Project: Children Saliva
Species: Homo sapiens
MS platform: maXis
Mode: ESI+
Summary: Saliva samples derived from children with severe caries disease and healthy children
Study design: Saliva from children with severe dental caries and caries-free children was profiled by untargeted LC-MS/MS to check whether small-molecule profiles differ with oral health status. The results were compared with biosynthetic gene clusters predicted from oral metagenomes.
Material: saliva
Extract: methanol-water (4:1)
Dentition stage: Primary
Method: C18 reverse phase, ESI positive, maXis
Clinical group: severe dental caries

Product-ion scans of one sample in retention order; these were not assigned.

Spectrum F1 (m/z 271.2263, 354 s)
• 271.2237 → 100,
• 266.0164 → 29,
• 247.9734 → 28,
• 230.8809 → 33,
• 228.0548 → 28,
• 170.9834 → 29,
• 169.1585 → 31,
• 151.1118 → 29,
• 139.1101 → 26,
• 114.1358 → 28

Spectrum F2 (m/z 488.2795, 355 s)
• 359.2043 → 35,
• 315.1795 → 29,
• 285.1721 → 17,
• 283.1512 → 61,
• 253.1409 → 23,
• 239.1281 → 19,
• 237.1085 → 16,
• 207.0986 → 58,
• 178.0897 → 17,
• 177.0885 → 100

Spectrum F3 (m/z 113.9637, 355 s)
• 113.9632 → 100,
• 100.9419 → 4

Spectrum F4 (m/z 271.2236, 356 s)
• 255.2358 → 92,
• 253.2103 → 100,
• 248.9031 → 57,
• 229.0783 → 68,
• 228.0171 → 54,
• 227.1102 → 66,
• 216.1785 → 75,
• 191.0869 → 83,
• 147.1174 → 61,
• 98.0999 → 77

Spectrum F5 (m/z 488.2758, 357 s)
• 359.2095 → 16,
• 315.1850 → 23,
• 284.1536 → 35,
• 283.1493 → 100,
• 253.1421 → 32,
• 239.1245 → 14,
• 208.0918 → 17,
• 207.0959 → 67,
• 177.0855 → 67,
• 174.9364 → 15

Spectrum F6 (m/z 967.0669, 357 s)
• 924.0676 → 8,
• 923.9902 → 8,
• 923.0082 → 26,
• 922.0170 → 100,
• 790.9930 → 8,
• 789.9895 → 15,
• 785.7159 → 7,
• 588.9489 → 9,
• 489.4096 → 7,
• 250.9081 → 13

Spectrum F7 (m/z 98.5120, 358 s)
• 87.0037 → 100,
• 82.9958 → 11,
• 79.0940 → 3,
• 78.0826 → 5,
• 77.9971 → 15

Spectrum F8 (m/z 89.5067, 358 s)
• 87.5050 → 24,
• 87.0036 → 100,
• 82.9919 → 4,
• 77.9986 → 57

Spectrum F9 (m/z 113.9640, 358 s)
• 113.9640 → 100,
• 90.9369 → 5

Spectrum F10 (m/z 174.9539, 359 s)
• 174.9507 → 60,
• 158.0083 → 21,
• 152.9343 → 15,
• 151.9357 → 34,
• 151.0098 → 14,
• 133.9265 → 100,
• 133.0995 → 26,
• 132.9327 → 42,
• 131.9326 → 21,
• 92.9024 → 13

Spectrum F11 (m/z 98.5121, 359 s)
• 87.0042 → 100,
• 82.9979 → 20,
• 78.0137 → 26

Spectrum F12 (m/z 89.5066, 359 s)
• 87.0056 → 100,
• 83.4131 → 4,
• 82.9934 → 20,
• 78.5850 → 6,
• 77.9953 → 4

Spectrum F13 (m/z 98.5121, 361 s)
• 96.0107 → 100,
• 90.0062 → 31,
• 87.9390 → 39,
• 87.0039 → 90,
• 83.9964 → 36,
• 82.9961 → 38,
• 79.0196 → 38,
• 78.9974 → 39,
• 77.9991 → 32

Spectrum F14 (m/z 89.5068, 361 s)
• 87.0042 → 100,
• 86.0058 → 19,
• 82.9979 → 26,
• 77.9992 → 54,
• 75.9441 → 12

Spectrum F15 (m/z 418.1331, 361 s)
• 413.1239 → 100,
• 395.1226 → 100,
• 378.1160 → 23,
• 377.1088 → 69,
• 357.2085 → 33,
• 226.9248 → 38,
• 163.9715 → 24,
• 144.9631 → 48,
• 123.0474 → 24,
• 123.0097 → 27

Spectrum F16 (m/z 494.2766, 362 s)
• 471.9737 → 68,
• 429.0620 → 75,
• 316.1367 → 76,
• 304.1010 → 100,
• 283.1476 → 80,
• 277.0343 → 70,
• 268.2305 → 82,
• 207.0981 → 85,
• 177.0786 → 59,
• 124.9995 → 66

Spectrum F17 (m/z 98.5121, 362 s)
• 90.9507 → 16,
• 90.0076 → 17,
• 87.0051 → 100,
• 82.9947 → 34

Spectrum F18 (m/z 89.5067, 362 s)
• 89.5075 → 25,
• 87.0031 → 100,
• 86.0088 → 3,
• 78.1295 → 2,
• 78.0005 → 21

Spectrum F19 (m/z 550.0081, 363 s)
• 538.9965 → 13,
• 538.5075 → 47,
• 527.4905 → 15,
• 526.9969 → 100,
• 526.0031 → 15,
• 507.5524 → 11,
• 504.6957 → 13,
• 471.0006 → 13,
• 181.0922 → 11,
• 115.9587 → 28

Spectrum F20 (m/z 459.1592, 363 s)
• 424.3011 → 34,
• 419.1425 → 56,
• 418.1341 → 64,
• 395.1224 → 95,
• 379.1006 → 80,
• 377.1134 → 100,
• 313.1472 → 33,
• 295.1363 → 34,
• 293.1534 → 41,
• 291.1258 → 37

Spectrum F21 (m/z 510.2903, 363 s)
• 508.2579 → 37,
• 493.1176 → 37,
• 442.7472 → 37,
• 398.2358 → 41,
• 340.0573 → 46,
• 288.8612 → 34,
• 270.9777 → 48,
• 208.0977 → 35,
• 207.0945 → 77,
• 177.0890 → 100

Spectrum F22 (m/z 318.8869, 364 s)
• 295.8710 → 76,
• 276.0009 → 30,
• 272.8539 → 100,
• 270.8569 → 32,
• 238.8506 → 35,
• 236.8292 → 38,
• 227.8426 → 36,
• 192.8443 → 31,
• 131.9236 → 30,
• 113.0646 → 31

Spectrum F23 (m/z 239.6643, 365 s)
• 225.1432 → 27,
• 218.1334 → 100,
• 214.0736 → 12,
• 204.1142 → 39,
• 189.0889 → 12,
• 182.0960 → 11,
• 182.0750 → 17,
• 174.0784 → 13,
• 154.1178 → 15,
• 151.1269 → 13

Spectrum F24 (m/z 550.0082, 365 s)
• 550.0109 → 18,
• 545.9533 → 12,
• 538.4975 → 33,
• 537.9913 → 13,
• 526.9922 → 100,
• 519.1342 → 12,
• 508.9723 → 12,
• 500.8593 → 11,
• 485.0009 → 12,
• 115.9585 → 19

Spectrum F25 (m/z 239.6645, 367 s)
• 234.9777 → 44,
• 221.1301 → 51,
• 218.1353 → 100,
• 215.9785 → 52,
• 200.1456 → 46,
• 196.1098 → 74,
• 165.1050 → 43,
• 143.0365 → 45,
• 133.1018 → 44,
• 95.0867 → 44

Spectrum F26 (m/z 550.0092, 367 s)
• 538.5164 → 14,
• 528.0044 → 17,
• 527.5126 → 10,
• 526.9956 → 100,
• 508.9774 → 10,
• 496.6856 → 11,
• 470.9857 → 10,
• 426.8149 → 10,
• 254.0950 → 10,
• 115.9593 → 31

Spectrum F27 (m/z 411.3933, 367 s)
• 411.3926 → 100,
• 409.1869 → 19,
• 326.1839 → 14,
• 308.9122 → 15,
• 286.8685 → 18,
• 257.0689 → 14,
• 256.2684 → 15,
• 191.9535 → 17,
• 154.9844 → 17,
• 139.0606 → 18

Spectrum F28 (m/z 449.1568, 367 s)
• 449.1518 → 23,
• 445.1646 → 22,
• 428.1382 → 27,
• 426.1388 → 100,
• 403.1613 → 25,
• 379.8719 → 33,
• 367.1059 → 29,
• 275.1370 → 22,
• 274.0621 → 22,
• 174.9739 → 22

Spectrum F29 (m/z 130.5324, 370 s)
• 127.9744 → 13,
• 121.9647 → 45,
• 115.9710 → 78,
• 113.9797 → 65,
• 113.9579 → 79,
• 113.0676 → 14,
• 111.0239 → 100,
• 110.0212 → 73,
• 88.9838 → 93,
• 88.0043 → 71

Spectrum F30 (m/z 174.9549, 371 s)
• 172.9566 → 13,
• 169.9424 → 13,
• 151.9388 → 100,
• 148.9113 → 12,
• 141.9604 → 16,
• 133.9556 → 22,
• 133.9271 → 58,
• 132.9344 → 43,
• 93.8970 → 14,
• 90.9083 → 14

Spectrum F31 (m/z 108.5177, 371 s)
• 90.9406 → 15,
• 87.0002 → 91,
• 86.0053 → 99,
• 84.9334 → 67,
• 77.9992 → 100,
• 77.0009 → 77

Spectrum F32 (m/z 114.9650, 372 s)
• 100.9436 → 100

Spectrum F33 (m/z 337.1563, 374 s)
• 337.1581 → 29,
• 316.1476 → 21,
• 315.1417 → 14,
• 314.1410 → 100,
• 296.1321 → 54,
• 291.1263 → 55,
• 273.1112 → 25,
• 271.0978 → 19,
• 255.1036 → 43,
• 179.0503 → 11

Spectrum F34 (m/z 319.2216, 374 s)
• 319.2252 → 100,
• 317.1774 → 14,
• 295.8807 → 15,
• 254.8871 → 15,
• 238.8320 → 13,
• 236.8341 → 31,
• 189.1668 → 18,
• 184.0735 → 16,
• 165.1653 → 12,
• 152.9933 → 13

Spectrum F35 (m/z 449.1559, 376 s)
• 444.1466 → 100,
• 428.1463 → 36,
• 427.1625 → 54,
• 426.1402 → 88,
• 423.1432 → 34,
• 415.1238 → 32,
• 403.1196 → 89,
• 400.9872 → 32,
• 385.1113 → 49,
• 383.1064 → 41

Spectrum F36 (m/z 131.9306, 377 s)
• 131.9310 → 100,
• 123.1238 → 5,
• 113.9765 → 12,
• 113.9619 → 18,
• 112.0166 → 19,
• 90.9025 → 46

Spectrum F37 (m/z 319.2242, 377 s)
• 319.2270 → 100,
• 295.8738 → 23,
• 275.1564 → 22,
• 259.9090 → 17,
• 238.8288 → 24,
• 236.8417 → 27,
• 227.1272 → 15,
• 181.1551 → 16,
• 131.0689 → 19,
• 96.0905 → 20

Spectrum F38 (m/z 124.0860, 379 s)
• 124.0874 → 100,
• 116.1135 → 6,
• 115.9623 → 21,
• 114.9634 → 38,
• 113.9637 → 21,
• 99.9445 → 17

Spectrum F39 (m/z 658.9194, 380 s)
• 658.9186 → 100,
• 558.5232 → 46,
• 319.1835 → 41,
• 309.1933 → 51,
• 291.2268 → 55,
• 247.2105 → 45,
• 221.1392 → 42,
• 175.0977 → 74,
• 133.0886 → 97,
• 117.0912 → 41

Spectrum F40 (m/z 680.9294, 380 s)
• 680.9287 → 76,
• 633.8771 → 100,
• 585.3698 → 76,
• 291.2214 → 90,
• 283.1464 → 90,
• 253.1337 → 90,
• 219.1237 → 93,
• 193.1207 → 77,
• 178.0968 → 75,
• 134.1030 → 75

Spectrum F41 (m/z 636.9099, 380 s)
• 634.8901 → 83,
• 610.7613 → 65,
• 586.3415 → 73,
• 482.7903 → 71,
• 349.8247 → 65,
• 291.2272 → 62,
• 247.2030 → 100,
• 176.0563 → 81,
• 175.0939 → 68,
• 133.0983 → 63

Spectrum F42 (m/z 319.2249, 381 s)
• 319.2250 → 100,
• 295.8879 → 8,
• 280.2079 → 8,
• 258.9355 → 11,
• 219.8915 → 11,
• 217.9658 → 8,
• 209.8686 → 15,
• 194.8380 → 8,
• 183.9824 → 9,
• 183.1479 → 10

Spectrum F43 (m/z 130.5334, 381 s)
• 126.9767 → 78,
• 124.9707 → 45,
• 113.9650 → 100,
• 90.9027 → 67,
• 88.9792 → 12,
• 88.9539 → 40,
• 86.0174 → 50

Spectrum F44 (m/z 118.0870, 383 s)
• 118.0863 → 100,
• 112.9771 → 10

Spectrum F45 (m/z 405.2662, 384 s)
• 405.2648 → 81,
• 388.2609 → 24,
• 387.2588 → 100,
• 264.2755 → 19,
• 222.9263 → 19,
• 183.0488 → 19,
• 165.0579 → 43,
• 129.0377 → 71,
• 102.9856 → 24,
• 97.0660 → 72

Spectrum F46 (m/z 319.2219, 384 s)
• 319.2241 → 100,
• 260.9654 → 15,
• 254.8404 → 32,
• 248.8990 → 11,
• 236.8371 → 10,
• 228.9215 → 12,
• 210.8270 → 10,
• 188.9926 → 10,
• 169.1190 → 10,
• 151.9789 → 11

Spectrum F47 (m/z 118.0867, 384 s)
• 118.0883 → 100,
• 112.9807 → 16,
• 105.5213 → 14,
• 90.9098 → 7

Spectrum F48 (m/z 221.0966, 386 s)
• 218.9707 → 70,
• 196.9548 → 60,
• 195.0744 → 62,
• 186.9370 → 79,
• 178.9461 → 77,
• 169.0389 → 66,
• 160.9641 → 91,
• 159.9547 → 100,
• 149.0421 → 61,
• 93.0691 → 69

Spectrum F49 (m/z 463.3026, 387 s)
• 463.3048 → 100,
• 455.3219 → 13,
• 441.2903 → 10,
• 438.7903 → 11,
• 290.0202 → 13,
• 257.0752 → 11,
• 221.8347 → 12,
• 184.0741 → 20,
• 149.9408 → 11,
• 91.0515 → 12

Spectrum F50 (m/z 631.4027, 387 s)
• 606.0481 → 20,
• 545.1188 → 17,
• 525.0010 → 17,
• 435.2625 → 19,
• 351.2520 → 19,
• 347.2175 → 16,
• 339.3780 → 17,
• 329.1861 → 20,
• 328.1986 → 42,
• 327.1993 → 100

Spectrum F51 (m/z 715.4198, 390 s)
• 707.4974 → 12,
• 694.2556 → 12,
• 683.0364 → 13,
• 665.7823 → 16,
• 370.2058 → 22,
• 369.2049 → 100,
• 240.9491 → 12,
• 217.1545 → 13,
• 180.9433 → 13,
• 128.9794 → 12

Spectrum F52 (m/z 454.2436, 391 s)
• 454.2442 → 100,
• 435.8439 → 11,
• 435.8081 → 15,
• 374.2066 → 17,
• 373.1986 → 23,
• 312.1077 → 12,
• 287.0532 → 32,
• 286.0508 → 43,
• 268.0467 → 22,
• 191.9723 → 12

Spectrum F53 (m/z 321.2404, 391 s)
• 321.2414 → 100,
• 319.2188 → 17,
• 228.8870 → 15,
• 228.8463 → 13,
• 205.1943 → 18,
• 193.1359 → 18,
• 158.0737 → 18,
• 156.9742 → 14,
• 137.0604 → 15,
• 120.9949 → 15

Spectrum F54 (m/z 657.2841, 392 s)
• 495.2752 → 5,
• 456.2350 → 7,
• 455.2482 → 30,
• 454.2427 → 100,
• 303.0963 → 7,
• 297.2327 → 6,
• 287.0533 → 11,
• 286.0529 → 66,
• 268.0463 → 14,
• 212.0125 → 6

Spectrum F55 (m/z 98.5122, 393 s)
• 88.0061 → 26,
• 87.0031 → 100,
• 79.0022 → 45,
• 77.9984 → 95

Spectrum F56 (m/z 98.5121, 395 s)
• 96.0111 → 44,
• 87.0010 → 100,
• 82.9991 → 24,
• 77.9996 → 42

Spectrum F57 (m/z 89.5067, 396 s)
• 88.0004 → 2,
• 87.0037 → 100,
• 77.9996 → 28

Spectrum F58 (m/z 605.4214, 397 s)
• 605.4265 → 100,
• 603.6824 → 11,
• 589.1628 → 9,
• 586.0107 → 10,
• 513.5600 → 9,
• 398.8631 → 9,
• 364.2857 → 9,
• 322.2403 → 9,
• 265.1804 → 9,
• 253.1074 → 10

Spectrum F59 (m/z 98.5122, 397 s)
• 92.0862 → 13,
• 89.0112 → 45,
• 87.0047 → 100,
• 86.0238 → 7,
• 84.9484 → 20,
• 82.9973 → 29,
• 77.9994 → 21,
• 76.9999 → 34

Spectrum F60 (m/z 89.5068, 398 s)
• 87.0037 → 100,
• 77.9978 → 11

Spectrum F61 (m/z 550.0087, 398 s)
• 527.9907 → 23,
• 527.4860 → 47,
• 526.9849 → 100,
• 321.2477 → 28,
• 263.1241 → 23,
• 225.9299 → 22,
• 216.9600 → 26,
• 210.9944 → 28,
• 115.9581 → 64,
• 96.0886 → 22

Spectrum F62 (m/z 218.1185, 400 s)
• 191.0381 → 14,
• 185.9833 → 100,
• 167.9769 → 17,
• 144.9554 → 12,
• 135.9273 → 19,
• 133.9724 → 14,
• 131.9720 → 27,
• 115.9617 → 12,
• 113.9637 → 41,
• 100.9701 → 14

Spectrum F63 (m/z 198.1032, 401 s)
• 186.9795 → 10,
• 185.9850 → 83,
• 158.0004 → 10,
• 144.9780 → 10,
• 143.9757 → 11,
• 135.9726 → 10,
• 131.9754 → 12,
• 113.9631 → 100,
• 111.9674 → 12,
• 111.1192 → 12

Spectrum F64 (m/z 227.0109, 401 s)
• 203.9964 → 60,
• 185.9825 → 100,
• 145.9274 → 37,
• 144.9690 → 17,
• 131.9778 → 22,
• 128.9489 → 14,
• 119.0887 → 15,
• 113.9646 → 98,
• 111.9829 → 17,
• 111.9706 → 20

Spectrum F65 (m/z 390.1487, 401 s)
• 390.1509 → 10,
• 350.1243 → 11,
• 349.1226 → 80,
• 221.9656 → 10,
• 200.9412 → 16,
• 198.9425 → 42,
• 197.9520 → 10,
• 182.9317 → 54,
• 180.9344 → 100,
• 164.9231 → 13

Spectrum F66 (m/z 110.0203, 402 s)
• 110.0232 → 91,
• 99.0171 → 28,
• 94.0524 → 34,
• 90.0105 → 100,
• 87.0061 → 54

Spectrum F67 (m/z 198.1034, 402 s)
• 187.9852 → 10,
• 186.0211 → 10,
• 185.9824 → 100,
• 183.9906 → 23,
• 165.0072 → 10,
• 147.0073 → 11,
• 146.9629 → 13,
• 131.9733 → 34,
• 113.9627 → 48,
• 112.9606 → 10

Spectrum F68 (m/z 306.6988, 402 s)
• 282.1227 → 41,
• 260.1392 → 64,
• 239.1148 → 48,
• 234.9874 → 100,
• 223.1187 → 40,
• 214.9841 → 60,
• 205.1119 → 42,
• 158.9918 → 44,
• 121.0157 → 52,
• 85.0999 → 46

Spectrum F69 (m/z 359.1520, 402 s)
• 359.1480 → 100,
• 331.1501 → 79,
• 287.1636 → 37,
• 207.0927 → 35,
• 162.9655 → 34,
• 149.1362 → 36,
• 129.0336 → 43,
• 125.0594 → 36,
• 111.0205 → 33,
• 100.9971 → 32

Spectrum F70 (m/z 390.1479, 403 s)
• 390.1468 → 28,
• 367.1292 → 39,
• 350.1348 → 32,
• 349.1219 → 100,
• 283.1452 → 26,
• 207.1034 → 54,
• 180.9360 → 85,
• 178.9396 → 32,
• 177.0989 → 26,
• 163.9310 → 27

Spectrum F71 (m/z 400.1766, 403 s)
• 376.9929 → 14,
• 376.1697 → 14,
• 359.1538 → 100,
• 264.2647 → 18,
• 256.1139 → 16,
• 231.9916 → 14,
• 208.9740 → 27,
• 207.9701 → 14,
• 190.9626 → 47,
• 189.9689 → 22

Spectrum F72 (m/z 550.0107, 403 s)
• 538.5050 → 56,
• 527.9968 → 35,
• 527.4962 → 45,
• 527.0010 → 100,
• 518.9835 → 21,
• 510.1895 → 21,
• 332.0506 → 21,
• 291.2302 → 29,
• 246.9211 → 22,
• 115.9606 → 33

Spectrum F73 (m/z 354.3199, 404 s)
• 354.3214 → 73,
• 352.3522 → 36,
• 332.2990 → 30,
• 331.3012 → 100,
• 275.0634 → 22,
• 273.0694 → 22,
• 251.0856 → 29,
• 195.1561 → 19,
• 122.9741 → 24,
• 113.0790 → 29

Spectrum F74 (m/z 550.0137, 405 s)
• 537.0158 → 37,
• 527.9844 → 38,
• 527.5310 → 48,
• 526.9985 → 100,
• 518.7529 → 48,
• 497.1699 → 37,
• 372.8579 → 32,
• 250.9140 → 35,
• 231.1018 → 37,
• 116.9712 → 34

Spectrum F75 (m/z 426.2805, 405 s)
• 426.2757 → 100,
• 346.7681 → 25,
• 329.1692 → 24,
• 317.0346 → 28,
• 289.9384 → 29,
• 279.2332 → 27,
• 231.0269 → 24,
• 174.9499 → 43,
• 115.0886 → 25,
• 114.0912 → 44

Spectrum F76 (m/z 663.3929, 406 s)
• 577.8828 → 2,
• 447.2842 → 2,
• 372.1147 → 2,
• 367.2740 → 3,
• 344.1912 → 22,
• 343.1913 → 100,
• 341.1674 → 6,
• 339.2835 → 2,
• 294.2794 → 3

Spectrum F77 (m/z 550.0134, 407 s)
• 539.0146 → 28,
• 527.9988 → 52,
• 526.9932 → 100,
• 441.9844 → 38,
• 435.8785 → 24,
• 328.1712 → 24,
• 276.2258 → 24,
• 229.9221 → 25,
• 119.9578 → 27,
• 115.9574 → 41

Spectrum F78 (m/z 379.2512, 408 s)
• 377.2913 → 11,
• 363.2389 → 20,
• 313.1234 → 11,
• 217.0166 → 11,
• 193.0506 → 36,
• 193.0255 → 17,
• 192.0360 → 17,
• 175.0443 → 100,
• 131.0562 → 11,
• 103.0218 → 42

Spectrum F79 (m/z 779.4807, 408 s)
• 693.9855 → 16,
• 572.6432 → 6,
• 548.7126 → 5,
• 507.2779 → 14,
• 440.2408 → 7,
• 437.1938 → 6,
• 403.2306 → 10,
• 402.2394 → 20,
• 401.2343 → 100,
• 399.2532 → 8

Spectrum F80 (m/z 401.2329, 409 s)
• 401.2358 → 100,
• 399.2543 → 9,
• 399.2160 → 45,
• 365.1983 → 7,
• 321.9463 → 9,
• 312.1704 → 8,
• 187.1151 → 6,
• 184.0730 → 15,
• 155.1421 → 9,
• 121.1008 → 6

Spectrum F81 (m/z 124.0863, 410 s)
• 124.0886 → 100,
• 123.9610 → 11,
• 123.0924 → 50

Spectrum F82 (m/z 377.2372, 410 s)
• 309.1933 → 7,
• 308.1953 → 7,
• 307.1945 → 26,
• 209.0430 → 10,
• 193.1568 → 7,
• 191.0395 → 33,
• 167.1831 → 12,
• 139.0065 → 52,
• 120.9935 → 44,
• 119.0157 → 100

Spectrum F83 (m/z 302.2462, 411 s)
• 302.2431 → 100,
• 284.0643 → 16,
• 256.0629 → 11,
• 243.9965 → 15,
• 228.9925 → 13,
• 190.8658 → 16,
• 172.9570 → 25,
• 155.1428 → 12,
• 115.0409 → 25,
• 97.0825 → 19

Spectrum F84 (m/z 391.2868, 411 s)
• 377.2341 → 31,
• 373.2801 → 44,
• 307.1951 → 35,
• 289.1868 → 35,
• 207.1000 → 38,
• 191.0397 → 100,
• 133.0701 → 39,
• 120.9980 → 41,
• 115.0591 → 38,
• 83.0857 → 47

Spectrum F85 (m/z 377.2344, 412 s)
• 307.1951 → 28,
• 289.1884 → 15,
• 211.0649 → 9,
• 191.1384 → 10,
• 191.0353 → 67,
• 139.0058 → 49,
• 120.9961 → 59,
• 120.0183 → 12,
• 119.0148 → 100,
• 102.9856 → 14

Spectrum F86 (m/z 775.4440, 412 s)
• 773.6644 → 5,
• 695.2316 → 6,
• 693.9744 → 7,
• 605.4102 → 5,
• 491.5846 → 5,
• 403.3428 → 6,
• 401.2317 → 13,
• 400.2194 → 39,
• 399.2155 → 100,
• 184.0770 → 9

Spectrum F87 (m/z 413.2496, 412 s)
• 386.2373 → 100,
• 353.1742 → 10,
• 227.0465 → 11,
• 218.0474 → 23,
• 202.0575 → 17,
• 184.0683 → 9,
• 184.0384 → 8,
• 156.0205 → 9,
• 152.0697 → 12,
• 145.0085 → 11

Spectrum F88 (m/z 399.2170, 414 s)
• 399.2144 → 100,
• 397.1920 → 31,
• 377.1918 → 33,
• 377.1635 → 47,
• 359.1474 → 77,
• 348.1642 → 48,
• 208.9678 → 39,
• 207.9656 → 35,
• 190.9648 → 71,
• 144.9552 → 75

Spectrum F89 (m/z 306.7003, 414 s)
• 305.1219 → 50,
• 303.1337 → 66,
• 290.9001 → 54,
• 286.2003 → 54,
• 285.8633 → 48,
• 276.0241 → 43,
• 259.1366 → 66,
• 234.9890 → 100,
• 185.9827 → 48,
• 155.1794 → 58

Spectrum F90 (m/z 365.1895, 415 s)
• 365.1883 → 51,
• 343.1774 → 31,
• 342.1747 → 65,
• 324.1633 → 89,
• 319.1565 → 98,
• 301.1441 → 100,
• 299.1331 → 28,
• 283.1348 → 83,
• 281.1136 → 27,
• 177.0211 → 33

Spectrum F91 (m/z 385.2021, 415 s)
• 385.2017 → 100,
• 383.2574 → 8,
• 383.1978 → 10,
• 362.1838 → 6,
• 360.1872 → 7,
• 304.1829 → 7,
• 303.1904 → 7,
• 220.0739 → 6,
• 143.0119 → 6,
• 142.9621 → 6

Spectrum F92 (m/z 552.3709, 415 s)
• 552.3638 → 28,
• 538.5098 → 40,
• 530.3512 → 21,
• 529.3687 → 22,
• 526.9976 → 100,
• 511.3387 → 46,
• 319.1542 → 52,
• 301.1468 → 20,
• 283.1345 → 42,
• 115.9629 → 25

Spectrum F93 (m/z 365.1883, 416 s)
• 344.1709 → 35,
• 342.1718 → 53,
• 324.1577 → 34,
• 319.1581 → 100,
• 301.1435 → 68,
• 300.1429 → 21,
• 293.1222 → 20,
• 284.1396 → 28,
• 283.1391 → 36,
• 281.1190 → 25

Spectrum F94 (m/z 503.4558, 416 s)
• 503.4567 → 100,
• 468.1697 → 7,
• 441.4873 → 6,
• 431.3739 → 9,
• 430.3663 → 12,
• 395.1048 → 5,
• 282.0409 → 6,
• 175.0352 → 6,
• 124.1177 → 9,
• 123.1189 → 36

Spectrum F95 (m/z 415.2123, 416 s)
• 415.2126 → 100,
• 403.7510 → 3,
• 374.9236 → 3,
• 345.2446 → 3,
• 267.1121 → 4,
• 209.8194 → 3,
• 184.0727 → 12,
• 153.9878 → 3,
• 128.0866 → 3,
• 95.0865 → 3

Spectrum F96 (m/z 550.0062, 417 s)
• 538.5380 → 28,
• 527.9831 → 34,
• 526.9854 → 100,
• 454.9287 → 29,
• 449.3480 → 29,
• 313.2773 → 32,
• 279.1092 → 34,
• 266.0421 → 28,
• 233.1726 → 35,
• 213.0959 → 32

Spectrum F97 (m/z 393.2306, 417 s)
• 371.7474 → 13,
• 284.1512 → 15,
• 264.2637 → 15,
• 227.0370 → 18,
• 207.0316 → 73,
• 193.0167 → 25,
• 135.0089 → 100,
• 121.9999 → 15,
• 102.9840 → 41,
• 97.1003 → 15

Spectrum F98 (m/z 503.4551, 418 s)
• 503.4541 → 100,
• 501.3826 → 9,
• 480.2457 → 8,
• 478.7758 → 7,
• 431.3719 → 7,
• 430.3618 → 10,
• 406.0484 → 7,
• 397.2134 → 8,
• 123.1158 → 10,
• 91.0553 → 9

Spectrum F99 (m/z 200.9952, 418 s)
• 200.9955 → 18,
• 176.9688 → 47,
• 159.9707 → 34,
• 158.9589 → 100,
• 139.9822 → 23,
• 96.9615 → 22

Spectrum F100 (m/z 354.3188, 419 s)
• 354.3201 → 53,
• 335.2965 → 12,
• 332.3020 → 41,
• 331.3025 → 100,
• 313.2970 → 15,
• 255.9696 → 7,
• 195.1389 → 9,
• 167.0338 → 12,
• 147.0837 → 12,
• 102.0370 → 7

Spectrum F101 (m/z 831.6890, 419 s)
• 831.6939 → 53,
• 829.6995 → 20,
• 782.4247 → 5,
• 637.9137 → 7,
• 427.1321 → 5,
• 353.9412 → 5,
• 353.7998 → 6,
• 283.1625 → 7,
• 185.0720 → 10,
• 184.0733 → 100

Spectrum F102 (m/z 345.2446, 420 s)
• 345.2459 → 16,
• 255.1353 → 14,
• 167.1751 → 16,
• 139.0028 → 15,
• 120.9950 → 100,
• 111.1146 → 18,
• 102.9843 → 21,
• 99.1192 → 20,
• 97.0988 → 14,
• 85.1047 → 15

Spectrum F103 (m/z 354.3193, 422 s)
• 354.3187 → 100,
• 335.2967 → 15,
• 331.2988 → 35,
• 314.2919 → 13,
• 313.2930 → 32,
• 273.8995 → 14,
• 113.1335 → 12,
• 113.0771 → 14,
• 99.0650 → 15,
• 81.0726 → 16

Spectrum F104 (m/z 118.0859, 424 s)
• 118.0864 → 100,
• 112.9561 → 14,
• 110.9813 → 11,
• 90.9018 → 15

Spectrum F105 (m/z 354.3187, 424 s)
• 354.3178 → 100,
• 338.3478 → 23,
• 335.2910 → 22,
• 332.3076 → 42,
• 331.3017 → 73,
• 313.2940 → 57,
• 306.1007 → 16,
• 246.8540 → 15,
• 168.0158 → 17,
• 113.0795 → 24

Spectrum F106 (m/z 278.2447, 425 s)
• 278.2439 → 100,
• 276.2702 → 15,
• 267.1385 → 21,
• 259.1255 → 11,
• 246.1198 → 14,
• 212.9749 → 15,
• 156.8967 → 14,
• 151.0030 → 15,
• 135.0745 → 13,
• 118.9099 → 11

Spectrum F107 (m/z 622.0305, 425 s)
• 622.0297 → 100,
• 558.0090 → 7,
• 541.0117 → 5,
• 540.0103 → 13,
• 423.1849 → 4,
• 399.2476 → 5,
• 395.0298 → 4,
• 369.1970 → 5,
• 308.1729 → 5,
• 290.9296 → 9

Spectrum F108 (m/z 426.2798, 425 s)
• 426.2771 → 100,
• 385.2795 → 19,
• 381.3047 → 21,
• 346.1521 → 20,
• 304.2777 → 22,
• 258.0946 → 52,
• 248.0896 → 18,
• 195.0150 → 24,
• 139.1116 → 23,
• 101.0582 → 25

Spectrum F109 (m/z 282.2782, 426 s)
• 262.2110 → 48,
• 259.8994 → 100,
• 210.9000 → 52,
• 197.1310 → 53,
• 195.1714 → 41,
• 151.0324 → 54,
• 139.1435 → 41,
• 128.1105 → 51,
• 112.0870 → 51,
• 97.0992 → 49

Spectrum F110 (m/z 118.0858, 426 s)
• 118.1454 → 15,
• 118.1078 → 6,
• 118.0864 → 100,
• 118.0351 → 20

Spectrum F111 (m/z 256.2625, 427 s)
• 256.2664 → 100,
• 237.2229 → 22,
• 234.9060 → 13,
• 231.9016 → 27,
• 201.8912 → 12,
• 185.0110 → 14,
• 167.1441 → 17,
• 121.1039 → 16,
• 111.1218 → 12,
• 109.1039 → 13

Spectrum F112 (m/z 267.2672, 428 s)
• 256.1298 → 60,
• 251.1230 → 89,
• 249.2548 → 100,
• 225.1972 → 82,
• 221.2420 → 81,
• 175.1452 → 75,
• 123.1154 → 61,
• 111.1243 → 70,
• 99.1184 → 69,
• 95.0848 → 70

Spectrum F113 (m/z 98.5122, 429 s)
• 96.0072 → 40,
• 88.0061 → 62,
• 87.0053 → 100,
• 82.0258 → 11,
• 81.9926 → 29,
• 79.0011 → 39,
• 77.9975 → 29

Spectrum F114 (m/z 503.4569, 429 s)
• 503.4561 → 100,
• 486.2364 → 2,
• 432.3827 → 5,
• 431.3690 → 8,
• 430.3690 → 22,
• 366.3389 → 2,
• 365.3222 → 3,
• 364.3218 → 8,
• 319.3040 → 1,
• 123.1167 → 12

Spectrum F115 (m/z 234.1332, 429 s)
• 189.0094 → 41,
• 188.1250 → 26,
• 187.9988 → 100,
• 164.9834 → 95,
• 155.1781 → 33,
• 139.9777 → 25,
• 116.9625 → 30,
• 109.1253 → 25,
• 100.1262 → 28,
• 97.1020 → 23

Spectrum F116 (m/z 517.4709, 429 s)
• 517.4749 → 100,
• 515.4628 → 52,
• 481.3546 → 10,
• 457.3322 → 10,
• 441.2561 → 11,
• 378.3409 → 13,
• 286.0599 → 12,
• 238.1868 → 13,
• 204.1897 → 16,
• 123.1150 → 26

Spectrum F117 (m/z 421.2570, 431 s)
• 421.2525 → 100,
• 419.3549 → 34,
• 419.3192 → 65,
• 400.2160 → 26,
• 382.2065 → 56,
• 262.2552 → 27,
• 182.9491 → 35,
• 175.1148 → 25,
• 173.9263 → 24,
• 155.0132 → 34

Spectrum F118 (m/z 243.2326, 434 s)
• 243.2338 → 100,
• 227.1276 → 17,
• 208.8853 → 13,
• 201.9695 → 11,
• 176.0061 → 17,
• 160.9613 → 12,
• 145.0138 → 14,
• 141.0887 → 17,
• 115.9626 → 14,
• 113.1320 → 16
